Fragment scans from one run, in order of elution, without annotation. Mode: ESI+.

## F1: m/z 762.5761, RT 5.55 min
mz_array = { 184.073, 335.255, 337.275, 577.518, 621.486, 704.520, 760.084 };
intensity_array = { 194, 19, 13, 410, 674, 1000, 12 };

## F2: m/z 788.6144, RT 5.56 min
mz_array = { 184.073, 264.266, 367.336, 368.333, 369.334, 386.351, 391.285, 398.401, 577.519, 590.506, 601.518, 602.523, 603.527, 608.502, 647.499, 730.534, 770.546, 788.608 };
intensity_array = { 239, 13, 9, 13, 10, 13, 11, 20, 12, 12, 60, 60, 615, 16, 54, 619, 47, 1000 };

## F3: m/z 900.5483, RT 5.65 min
mz_array = { 184.071, 601.511, 601.557, 603.528, 623.499, 623.541, 695.503, 715.672, 717.477, 717.512, 813.614, 813.640, 841.478, 842.550, 878.556, 883.565, 883.744, 900.542 };
intensity_array = { 18, 47, 10, 29, 13, 15, 24, 13, 132, 20, 36, 29, 128, 16, 22, 18, 15, 1000 };

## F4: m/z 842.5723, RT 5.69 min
mz_array = { 184.072, 264.266, 473.172, 644.591, 653.534, 655.544, 657.560, 662.600, 664.518, 682.522, 755.435, 762.623, 784.578, 790.662, 806.639, 824.660, 825.545, 842.567 };
intensity_array = { 229, 59, 31, 61, 55, 73, 148, 92, 47, 69, 80, 75, 59, 46, 57, 250, 48, 1000 };

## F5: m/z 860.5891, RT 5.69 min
mz_array = { 184.070, 207.999, 262.051, 262.261, 264.270, 308.299, 557.470, 570.554, 582.548, 582.576, 600.573, 618.586, 675.531, 675.598, 762.625, 780.641, 800.447, 802.580 };
intensity_array = { 38, 71, 36, 41, 91, 37, 41, 53, 77, 50, 196, 38, 320, 65, 1000, 310, 95, 43 };

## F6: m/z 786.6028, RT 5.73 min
mz_array = { 59.063, 184.073, 265.252, 339.285, 352.288, 601.517, 603.552, 768.601, 786.595 };
intensity_array = { 12, 93, 11, 13, 16, 1000, 11, 11, 908 };

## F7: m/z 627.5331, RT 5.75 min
mz_array = { 149.075, 203.179, 261.127, 267.269, 269.227, 341.306, 349.348, 378.372, 395.315, 403.357, 420.384, 497.413, 609.465, 625.529, 627.532 };
intensity_array = { 34, 12, 12, 7, 8, 162, 13, 24, 12, 17, 103, 630, 331, 9, 1000 };

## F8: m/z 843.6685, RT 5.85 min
mz_array = { 184.074, 221.069, 503.286, 549.523, 567.524, 627.524, 654.553, 658.589, 663.610, 697.526, 703.585, 746.596, 756.552, 784.562, 785.586, 826.563, 826.675, 843.664 };
intensity_array = { 230, 14, 14, 15, 36, 15, 37, 35, 17, 45, 30, 18, 676, 24, 30, 39, 31, 1000 };

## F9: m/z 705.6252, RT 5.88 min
mz_array = { 86.098, 125.000, 184.073, 185.076, 186.078, 687.569, 703.329 };
intensity_array = { 21, 55, 1000, 516, 258, 95, 52 };

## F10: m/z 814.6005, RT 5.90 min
mz_array = { 184.073, 341.305, 342.307, 343.312, 627.535, 628.537, 629.547, 673.518, 756.552 };
intensity_array = { 47, 16, 21, 11, 54, 76, 1000, 55, 188 };

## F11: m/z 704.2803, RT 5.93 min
mz_array = { 86.098, 125.000, 166.062, 184.073, 185.075, 685.565, 686.567, 702.329 };
intensity_array = { 28, 72, 12, 1000, 334, 13, 103, 56 };

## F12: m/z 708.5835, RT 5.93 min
mz_array = { 125.000, 184.073, 185.076, 186.077, 579.526, 706.282 };
intensity_array = { 39, 1000, 368, 184, 24, 46 };

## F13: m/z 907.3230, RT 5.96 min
mz_array = { 629.549, 630.553, 889.573, 890.579, 907.332 };
intensity_array = { 261, 1000, 14, 215, 49 };

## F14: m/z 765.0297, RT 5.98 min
mz_array = { 184.073, 337.274, 338.277, 339.290, 603.531, 623.502, 624.506, 706.541, 765.025 };
intensity_array = { 21, 123, 26, 11, 34, 1000, 835, 39, 103 };

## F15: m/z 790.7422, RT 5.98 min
mz_array = { 184.072, 369.352, 386.378, 404.389, 603.533, 604.536, 605.541, 649.519, 732.549 };
intensity_array = { 57, 542, 13, 192, 135, 182, 1000, 117, 20 };

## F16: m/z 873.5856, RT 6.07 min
mz_array = { 184.074, 602.538, 613.555, 688.611, 756.540, 873.580 };
intensity_array = { 47, 10, 1000, 17, 13, 234 };

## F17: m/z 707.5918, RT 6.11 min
mz_array = { 86.098, 125.000, 184.073, 185.076, 497.342, 705.282 };
intensity_array = { 23, 60, 1000, 378, 12, 74 };

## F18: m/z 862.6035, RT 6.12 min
mz_array = { 262.254, 264.268, 559.515, 584.575, 602.587, 620.589, 620.613, 677.550, 733.561, 759.431, 764.641, 765.572, 775.548, 782.647, 802.468, 808.552, 844.590, 862.596 };
intensity_array = { 44, 96, 27, 94, 224, 24, 11, 122, 13, 13, 1000, 11, 15, 293, 24, 16, 30, 677 };

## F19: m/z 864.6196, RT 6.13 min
mz_array = { 184.073, 679.563, 723.530, 766.642, 806.567 };
intensity_array = { 98, 161, 186, 14, 1000 };

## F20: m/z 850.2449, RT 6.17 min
mz_array = { 184.073, 185.073, 267.004, 281.048, 341.019, 355.070, 371.097, 429.085, 429.103, 445.120, 608.613, 665.550, 732.551, 733.547, 770.628, 792.549, 815.236, 850.246 };
intensity_array = { 460, 65, 70, 92, 60, 327, 184, 100, 86, 151, 69, 515, 124, 218, 73, 74, 52, 1000 };

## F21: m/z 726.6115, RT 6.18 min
mz_array = { 250.253, 262.253, 264.269, 280.263, 284.296, 516.515, 528.512, 530.529, 546.523, 564.533, 611.538, 708.575 };
intensity_array = { 25, 324, 70, 37, 11, 24, 151, 28, 479, 65, 19, 1000 };

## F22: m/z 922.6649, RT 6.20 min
mz_array = { 262.252, 264.268, 610.588, 612.607, 628.601, 646.613, 790.655, 807.571, 808.664, 870.610, 888.622, 905.650, 922.670 };
intensity_array = { 44, 33, 73, 11, 211, 47, 1000, 15, 374, 26, 744, 67, 25 };

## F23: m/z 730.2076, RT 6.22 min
mz_array = { 125.000, 184.072, 185.077, 250.254, 308.293, 310.310, 339.289, 532.506, 549.533, 550.507, 550.524, 587.546, 589.502, 589.523, 604.530, 711.586, 712.575, 728.251 };
intensity_array = { 24, 1000, 114, 18, 522, 83, 16, 31, 23, 22, 33, 17, 18, 19, 62, 27, 201, 26 };

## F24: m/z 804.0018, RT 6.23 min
mz_array = { 184.074, 520.300, 587.540, 605.552, 605.608, 618.551, 619.542, 621.490, 641.626, 688.628, 745.478, 758.549, 758.583, 782.564, 783.574, 784.583, 785.656, 786.660 };
intensity_array = { 1000, 99, 299, 285, 160, 369, 153, 288, 110, 171, 188, 209, 316, 405, 506, 350, 162, 264 };

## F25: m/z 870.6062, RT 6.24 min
mz_array = { 184.074, 262.251, 264.271, 610.584, 628.602, 681.588, 683.591, 685.568, 685.598, 687.537, 782.559, 783.568, 790.651, 811.540, 853.633, 870.604 };
intensity_array = { 71, 39, 28, 54, 30, 17, 20, 15, 58, 11, 37, 406, 1000, 13, 11, 339 };

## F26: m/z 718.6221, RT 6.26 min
mz_array = { 86.098, 125.000, 184.073, 185.076, 265.251, 295.262, 549.486, 575.501, 576.503, 577.511, 603.532, 700.583, 701.508, 716.305 };
intensity_array = { 12, 32, 1000, 198, 11, 11, 16, 65, 91, 923, 287, 54, 18, 20 };

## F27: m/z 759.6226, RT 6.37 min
mz_array = { 86.098, 125.000, 166.062, 184.072, 184.856, 184.961, 185.075, 496.338, 497.340, 503.330, 576.504, 757.147 };
intensity_array = { 42, 114, 24, 1000, 32, 57, 401, 26, 40, 19, 25, 171 };

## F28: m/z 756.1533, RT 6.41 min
mz_array = { 184.073, 185.074, 262.251, 546.519, 558.506, 558.532, 560.556, 576.530, 601.514, 615.524, 694.520, 697.483, 721.462, 731.605, 732.550, 738.581, 753.571, 754.531 };
intensity_array = { 1000, 44, 52, 50, 53, 126, 56, 217, 50, 78, 56, 80, 60, 65, 155, 713, 98, 146 };

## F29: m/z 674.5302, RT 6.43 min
mz_array = { 211.207, 229.217, 254.245, 266.283, 279.268, 285.242, 292.299, 305.286, 311.257, 313.273, 362.246, 364.261, 390.276, 408.248, 434.261, 464.316, 533.491, 656.494 };
intensity_array = { 26, 31, 14, 19, 20, 1000, 46, 29, 443, 31, 14, 228, 638, 57, 24, 21, 476, 59 };

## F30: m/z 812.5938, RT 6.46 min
mz_array = { 184.073, 185.076, 186.077, 207.998, 265.270, 341.306, 605.528, 614.606, 627.527, 632.623, 648.623, 649.634, 650.617, 650.637, 725.527, 794.671, 808.591, 812.593 };
intensity_array = { 104, 27, 23, 11, 10, 15, 9, 8, 192, 30, 7, 7, 8, 25, 12, 73, 10, 1000 };

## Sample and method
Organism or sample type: Mus musculus
This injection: material: sciatic nerve; enos background: +/+; health: control; genotype: db/m
Dataset: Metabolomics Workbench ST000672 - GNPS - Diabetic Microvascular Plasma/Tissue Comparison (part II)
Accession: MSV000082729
